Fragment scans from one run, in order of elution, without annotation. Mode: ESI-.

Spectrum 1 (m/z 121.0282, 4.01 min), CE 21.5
Tall [over 25%]: 121.0282 | Short [up to 5%]: 94.0281

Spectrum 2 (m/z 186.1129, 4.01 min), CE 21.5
Tall [over 25%]: 125.0959, 186.1128 | Medium [5 to 25%]: 70.9358, 70.9399, 158.8927 | Short [up to 5%]: 55.9629, 99.9244, 100.0972, 116.9272, 127.8877, 139.8890, 141.9037, 142.8961, 169.0874

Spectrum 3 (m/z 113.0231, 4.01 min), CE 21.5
Tall [over 25%]: 68.9942

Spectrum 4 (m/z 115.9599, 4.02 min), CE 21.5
Tall [over 25%]: 99.9244 | Medium [5 to 25%]: 115.9613

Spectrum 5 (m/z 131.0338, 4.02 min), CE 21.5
Tall [over 25%]: 99.9244, 113.9249 | Medium [5 to 25%]: 85.0644, 87.0436, 98.9378, 131.0333

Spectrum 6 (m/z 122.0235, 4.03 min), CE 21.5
Tall [over 25%]: 94.0281, 122.0234 | Medium [5 to 25%]: 76.9191, 93.0438, 113.0456

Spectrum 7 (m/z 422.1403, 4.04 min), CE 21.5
Tall [over 25%]: 99.9243, 115.9194, 144.9223, 377.1427 | Medium [5 to 25%]: 100.9319, 116.9275 | Short [up to 5%]: 293.7352, 308.0736, 360.1335

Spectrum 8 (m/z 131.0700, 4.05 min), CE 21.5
Tall [over 25%]: 99.9243, 113.9249 | Medium [5 to 25%]: 87.0437, 98.9378, 131.0700 | Short [up to 5%]: 82.0764, 85.0646, 97.8899

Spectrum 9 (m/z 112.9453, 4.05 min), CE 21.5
Tall [over 25%]: 68.9942

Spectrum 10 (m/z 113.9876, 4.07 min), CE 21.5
Tall [over 25%]: 68.9942, 69.9976, 97.9298 | Medium [5 to 25%]: 113.9877 | Short [up to 5%]: 68.0191

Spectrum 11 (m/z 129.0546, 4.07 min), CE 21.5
Tall [over 25%]: 85.0281, 99.9243, 101.0232, 129.0542

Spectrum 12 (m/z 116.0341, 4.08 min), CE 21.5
Tall [over 25%]: 99.9243 | Short [up to 5%]: 100.9245

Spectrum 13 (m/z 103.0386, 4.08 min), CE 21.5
Tall [over 25%]: 57.0331, 99.9241, 100.9247, 103.0385

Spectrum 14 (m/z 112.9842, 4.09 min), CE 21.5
Tall [over 25%]: 68.9942 | Medium [5 to 25%]: 112.9842

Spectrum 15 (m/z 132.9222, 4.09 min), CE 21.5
Tall [over 25%]: 115.9194 | Medium [5 to 25%]: 100.9323, 132.9222 | Short [up to 5%]: 116.9198

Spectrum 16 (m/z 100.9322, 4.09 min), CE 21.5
Tall [over 25%]: 99.9244, 100.9322 | Medium [5 to 25%]: 100.9247 | Short [up to 5%]: 100.9667

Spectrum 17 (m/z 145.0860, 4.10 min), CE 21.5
Tall [over 25%]: 100.9322, 115.9194 | Medium [5 to 25%]: 69.0624, 69.0666, 99.9246, 101.9323, 116.9195 | Short [up to 5%]: 83.0489, 101.0595, 116.9273

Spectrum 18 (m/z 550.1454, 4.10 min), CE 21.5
Tall [over 25%]: 100.9322, 115.9193, 144.9218 | Medium [5 to 25%]: 96.0894, 99.9241, 112.9838, 253.8012, 488.1448, 505.1496, 526.6669

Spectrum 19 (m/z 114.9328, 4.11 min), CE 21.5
Tall [over 25%]: 99.9243, 114.9327 | Medium [5 to 25%]: 68.9942, 97.9298

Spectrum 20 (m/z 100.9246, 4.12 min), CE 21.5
Tall [over 25%]: 99.9244, 100.9322 | Medium [5 to 25%]: 100.9246 | Short [up to 5%]: 100.9013, 100.9668

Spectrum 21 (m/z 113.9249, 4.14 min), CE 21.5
Tall [over 25%]: 113.9249 | Medium [5 to 25%]: 68.9942, 69.9976, 97.9299

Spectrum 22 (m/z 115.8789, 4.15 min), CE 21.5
Tall [over 25%]: 99.9243 | Medium [5 to 25%]: 115.8770

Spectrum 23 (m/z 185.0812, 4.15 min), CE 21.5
Tall [over 25%]: 141.0910, 185.0815 | Medium [5 to 25%]: 123.0803, 125.0959, 138.8903, 140.8986, 141.9040, 156.8940

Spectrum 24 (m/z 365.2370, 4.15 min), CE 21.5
Tall [over 25%]: 365.2368 | Medium [5 to 25%]: 70.0718 | Short [up to 5%]: 55.8987, 233.8683

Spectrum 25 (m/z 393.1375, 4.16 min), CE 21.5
Tall [over 25%]: 393.1382 | Medium [5 to 25%]: 115.9195, 116.9273, 361.1489 | Short [up to 5%]: 66.0890, 109.9219, 162.8900, 262.8467, 275.9201, 290.1062, 318.8359, 357.1163, 373.9706

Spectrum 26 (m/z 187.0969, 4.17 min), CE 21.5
Tall [over 25%]: 125.0959, 187.0969 | Short [up to 5%]: 59.0122, 99.9242, 113.9248, 116.9269, 126.0990, 142.8974, 142.9287, 142.9428, 143.0698, 143.1061, 143.8971, 158.8918, 159.8930, 169.0862, 178.9475

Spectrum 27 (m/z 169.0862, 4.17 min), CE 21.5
Tall [over 25%]: 125.0959, 169.0864 | Medium [5 to 25%]: 71.0488, 97.0645, 125.0596 | Short [up to 5%]: 141.0914

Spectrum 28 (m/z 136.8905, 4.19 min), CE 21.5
Tall [over 25%]: 136.8905 | Medium [5 to 25%]: 93.0331 | Short [up to 5%]: 92.0862

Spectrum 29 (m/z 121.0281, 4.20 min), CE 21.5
Tall [over 25%]: 121.0282 | Medium [5 to 25%]: 70.6651, 94.0284 | Short [up to 5%]: 54.2662, 56.8797, 57.4684, 78.6748

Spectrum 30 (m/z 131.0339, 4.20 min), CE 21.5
Tall [over 25%]: 87.0437, 99.9243, 113.9249 | Medium [5 to 25%]: 70.9419, 70.9460, 85.0642, 98.9378, 131.0338

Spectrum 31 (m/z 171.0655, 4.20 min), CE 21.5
Tall [over 25%]: 70.8801, 127.0753, 171.0656 | Medium [5 to 25%]: 70.8841, 109.0645, 127.1114, 133.8924

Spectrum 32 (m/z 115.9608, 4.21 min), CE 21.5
Tall [over 25%]: 99.9243 | Short [up to 5%]: 71.0953

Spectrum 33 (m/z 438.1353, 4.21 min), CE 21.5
Tall [over 25%]: 99.9244, 112.9843, 115.9194, 144.9223, 393.1389 | Medium [5 to 25%]: 80.0865, 341.3476, 349.3650, 403.1335

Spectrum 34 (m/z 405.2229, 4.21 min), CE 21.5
Tall [over 25%]: 359.2997, 405.2226 | Short [up to 5%]: 53.9472, 274.9733

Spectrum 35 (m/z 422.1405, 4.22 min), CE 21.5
Tall [over 25%]: 99.9243, 115.9194, 144.9223, 377.1428 | Medium [5 to 25%]: 100.9322, 116.9269 | Short [up to 5%]: 308.0734, 359.1332, 373.1119, 391.1228

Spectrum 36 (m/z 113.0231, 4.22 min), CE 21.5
Tall [over 25%]: 68.9943

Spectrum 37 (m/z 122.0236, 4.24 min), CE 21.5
Tall [over 25%]: 94.0285, 122.0235 | Short [up to 5%]: 69.0446

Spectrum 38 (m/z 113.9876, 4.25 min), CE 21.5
Tall [over 25%]: 68.9942, 69.9976, 97.9299 | Medium [5 to 25%]: 113.9875 | Short [up to 5%]: 54.0413, 70.0286

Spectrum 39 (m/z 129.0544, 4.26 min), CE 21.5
Tall [over 25%]: 85.0279, 99.9244, 129.0546 | Medium [5 to 25%]: 98.1302

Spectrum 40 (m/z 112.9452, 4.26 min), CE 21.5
Tall [over 25%]: 68.9943

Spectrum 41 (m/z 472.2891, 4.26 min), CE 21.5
Tall [over 25%]: 112.9842 | Medium [5 to 25%]: 68.9942, 102.0541, 174.9551 | Short [up to 5%]: 139.8751, 286.3345, 445.1440

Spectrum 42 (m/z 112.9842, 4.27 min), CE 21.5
Tall [over 25%]: 68.9943 | Medium [5 to 25%]: 112.9842

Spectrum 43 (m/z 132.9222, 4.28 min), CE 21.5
Tall [over 25%]: 115.9194 | Medium [5 to 25%]: 100.9322, 132.9222 | Short [up to 5%]: 116.9196

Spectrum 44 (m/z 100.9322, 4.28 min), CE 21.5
Tall [over 25%]: 100.9321 | Short [up to 5%]: 83.9290

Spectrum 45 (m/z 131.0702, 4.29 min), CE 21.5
Tall [over 25%]: 99.9244, 113.9248 | Medium [5 to 25%]: 85.0643, 87.0437, 98.9378, 131.0702 | Short [up to 5%]: 84.8769

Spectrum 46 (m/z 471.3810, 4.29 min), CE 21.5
Tall [over 25%]: 102.0545 | Medium [5 to 25%]: 97.9993, 112.9840, 174.9542, 203.7851, 232.8895, 279.8960

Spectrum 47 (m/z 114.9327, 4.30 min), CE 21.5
Tall [over 25%]: 99.9243, 114.9327 | Medium [5 to 25%]: 68.9943, 97.9299

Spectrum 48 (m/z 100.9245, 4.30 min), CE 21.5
Tall [over 25%]: 99.9244, 100.9322 | Medium [5 to 25%]: 100.9247 | Short [up to 5%]: 100.8988

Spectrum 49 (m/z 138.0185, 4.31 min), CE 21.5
Tall [over 25%]: 138.0184 | Medium [5 to 25%]: 94.0284, 108.0205, 111.0079

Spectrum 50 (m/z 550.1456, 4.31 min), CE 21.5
Tall [over 25%]: 100.9321, 115.9194, 144.9227, 505.1513 | Medium [5 to 25%]: 91.1200, 99.9243, 103.9964, 170.8636, 441.4980

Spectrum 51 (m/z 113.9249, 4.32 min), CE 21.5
Tall [over 25%]: 113.9249 | Medium [5 to 25%]: 68.9943, 69.9976, 97.9299 | Short [up to 5%]: 59.0486, 99.9742

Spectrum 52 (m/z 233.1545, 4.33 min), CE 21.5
Tall [over 25%]: 233.1542 | Short [up to 5%]: 83.0484, 210.9202

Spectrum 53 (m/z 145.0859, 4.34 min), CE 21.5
Tall [over 25%]: 100.9322, 115.9194 | Medium [5 to 25%]: 99.9244, 116.9195 | Short [up to 5%]: 101.0593, 101.9323, 116.9273

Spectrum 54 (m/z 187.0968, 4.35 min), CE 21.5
Tall [over 25%]: 125.0959, 187.0969 | Short [up to 5%]: 113.9250, 126.0992, 142.8974, 143.1072, 143.8977, 158.8924, 159.8921, 169.0871

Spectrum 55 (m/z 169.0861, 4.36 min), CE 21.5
Tall [over 25%]: 125.0959, 169.0861 | Medium [5 to 25%]: 71.0486, 97.0645, 125.0592 | Short [up to 5%]: 164.8766

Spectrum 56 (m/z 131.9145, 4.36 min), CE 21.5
Tall [over 25%]: 115.9194 | Medium [5 to 25%]: 70.2533, 99.9244, 100.9320

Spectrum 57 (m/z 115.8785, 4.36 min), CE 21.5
Tall [over 25%]: 99.9243

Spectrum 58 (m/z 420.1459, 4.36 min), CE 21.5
Tall [over 25%]: 97.9298, 113.9249, 142.9277, 375.1486 | Medium [5 to 25%]: 60.8937, 98.9378, 330.1634, 374.1531

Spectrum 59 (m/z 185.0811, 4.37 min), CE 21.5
Tall [over 25%]: 125.0959, 141.0909, 156.8933, 185.0812 | Medium [5 to 25%]: 116.9275, 123.0801, 138.8894, 140.8988, 141.0537, 141.9163, 151.8241, 167.0711 | Short [up to 5%]: 154.9423

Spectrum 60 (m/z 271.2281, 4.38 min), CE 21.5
Tall [over 25%]: 271.2280 | Short [up to 5%]: 225.2220

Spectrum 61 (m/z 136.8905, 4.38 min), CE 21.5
Tall [over 25%]: 136.8905 | Medium [5 to 25%]: 93.0331 | Short [up to 5%]: 74.1029, 94.0637

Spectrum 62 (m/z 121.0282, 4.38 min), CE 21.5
Tall [over 25%]: 121.0282 | Medium [5 to 25%]: 94.0284 | Short [up to 5%]: 93.9729

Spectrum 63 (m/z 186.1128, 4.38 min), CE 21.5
Tall [over 25%]: 70.0309, 125.0959, 186.1127 | Medium [5 to 25%]: 142.8968, 158.8924 | Short [up to 5%]: 55.9199, 70.0851, 99.9241, 116.9271, 127.8888, 142.0945, 169.0868, 182.8209

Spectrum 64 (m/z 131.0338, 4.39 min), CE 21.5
Tall [over 25%]: 87.0435, 99.9243, 113.9250 | Medium [5 to 25%]: 70.9459, 85.0645, 98.9377, 131.0338 | Short [up to 5%]: 54.9749

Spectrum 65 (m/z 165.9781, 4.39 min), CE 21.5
Tall [over 25%]: 165.9781 | Short [up to 5%]: 56.0591

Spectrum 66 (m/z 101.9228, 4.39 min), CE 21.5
Tall [over 25%]: 99.9244, 101.9227

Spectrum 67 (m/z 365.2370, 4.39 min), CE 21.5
Tall [over 25%]: 365.2366 | Medium [5 to 25%]: 70.9015 | Short [up to 5%]: 54.9104, 69.0930, 70.8974, 83.0779, 115.8472, 133.0209, 180.8557

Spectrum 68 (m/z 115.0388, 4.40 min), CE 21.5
Tall [over 25%]: 99.9243 | Medium [5 to 25%]: 68.9943, 97.9298

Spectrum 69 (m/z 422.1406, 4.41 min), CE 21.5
Tall [over 25%]: 99.9244, 115.9193, 144.9223, 377.1428 | Medium [5 to 25%]: 100.9322, 116.9274, 359.1339, 391.1240 | Short [up to 5%]: 122.1597, 173.1943, 220.0679, 239.2541, 308.0731, 377.1934

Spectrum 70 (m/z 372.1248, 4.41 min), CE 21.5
Tall [over 25%]: 70.9372, 99.9243, 115.9193, 144.9224, 327.1272 | Medium [5 to 25%]: 70.9412, 100.9323, 129.1744, 200.8571 | Short [up to 5%]: 119.0566

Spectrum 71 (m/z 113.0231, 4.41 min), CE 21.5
Tall [over 25%]: 68.9942

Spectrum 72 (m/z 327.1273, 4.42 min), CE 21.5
Tall [over 25%]: 327.1271 | Medium [5 to 25%]: 70.8817, 116.9271 | Short [up to 5%]: 60.9221, 70.8853, 74.1011, 75.0071, 99.9244, 227.0384, 283.1362

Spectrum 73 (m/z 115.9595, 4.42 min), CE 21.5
Tall [over 25%]: 99.9244

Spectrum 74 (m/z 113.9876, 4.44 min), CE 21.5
Tall [over 25%]: 68.9943, 69.9976, 97.9299 | Medium [5 to 25%]: 113.9877 | Short [up to 5%]: 85.9539

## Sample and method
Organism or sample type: Solanum lycopersicum
MS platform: Thermo Q Exactive Plus Orbitrap
Treatment: hypoxia (48 h waterlogging)
Strain: Moneymaker
Extract: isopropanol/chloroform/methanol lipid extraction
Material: roots
Method: C30 reversed phase, negative mode
Dataset: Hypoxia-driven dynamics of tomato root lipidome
